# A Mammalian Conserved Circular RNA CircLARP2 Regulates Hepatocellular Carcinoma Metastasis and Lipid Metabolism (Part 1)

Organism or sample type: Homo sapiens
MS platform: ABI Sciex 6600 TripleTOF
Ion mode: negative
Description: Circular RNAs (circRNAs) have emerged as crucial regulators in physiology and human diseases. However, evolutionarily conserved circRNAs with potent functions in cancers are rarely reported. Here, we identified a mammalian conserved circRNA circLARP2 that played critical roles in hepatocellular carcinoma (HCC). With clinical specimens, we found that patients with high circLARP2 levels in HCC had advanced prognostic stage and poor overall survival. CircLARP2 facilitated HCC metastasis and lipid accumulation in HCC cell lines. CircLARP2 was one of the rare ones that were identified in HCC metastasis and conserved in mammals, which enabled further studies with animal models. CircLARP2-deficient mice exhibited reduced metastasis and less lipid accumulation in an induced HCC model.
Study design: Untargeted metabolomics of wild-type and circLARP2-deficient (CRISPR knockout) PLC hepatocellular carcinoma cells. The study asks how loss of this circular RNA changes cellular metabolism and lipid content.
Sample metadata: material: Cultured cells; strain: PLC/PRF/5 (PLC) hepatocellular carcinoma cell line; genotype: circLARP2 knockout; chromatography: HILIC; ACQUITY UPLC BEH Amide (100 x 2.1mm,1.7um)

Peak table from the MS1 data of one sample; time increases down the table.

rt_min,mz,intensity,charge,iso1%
0.85,119.9465,1.1e3,-,-
0.85,136.9904,1.0e3,-,-
0.86,148.0399,3.1e3,-,-
0.86,242.1741,1.5e3,-,-
0.86,377.1984,1.4e3,-,-
0.86,76.9694,1.4e3,-,-
0.86,454.0047,1.4e3,1,28
0.86,333.0917,1.2e3,-,-
0.87,187.0133,2.7e3,-,-
0.87,439.0272,2.0e3,-,-
0.87,433.1433,2.0e3,1,21
0.87,209.1543,1.5e3,-,-
0.87,258.0077,1.3e3,-,-
0.87,177.0921,1.1e3,-,-
0.88,282.1005,2.8e3,-,-
0.88,289.0997,1.7e3,1,19
0.88,146.0234,1.5e3,-,-
0.88,259.1093,1.1e3,-,-
0.90,267.0837,1.7e3,-,-
0.90,260.0331,1.2e3,-,-
0.90,460.0059,1.1e3,-,-
0.91,199.1684,3.4e3,-,-
0.91,352.0343,2.7e3,-,-
0.91,233.1549,2.7e3,1,25
0.91,485.1386,1.5e3,1,33
0.92,411.0061,3.0e3,-,-
0.92,219.1753,1.7e3,-,-
0.92,185.1214,1.1e3,-,-
0.93,505.0980,3.2e3,1,41
0.93,163.8973,2.1e3,-,-
0.93,165.0569,1.3e3,-,-
0.93,393.2808,1.1e3,-,-
0.94,351.0327,9.3e3,-,-
0.94,165.8962,2.1e3,-,-
0.94,181.9932,1.6e3,-,-
0.94,85.0287,1.5e3,-,-
0.94,377.0297,1.4e3,-,-
0.94,289.1048,1.3e3,-,-
0.95,277.1455,4.9e3,1,27
0.95,242.0749,1.6e3,-,-
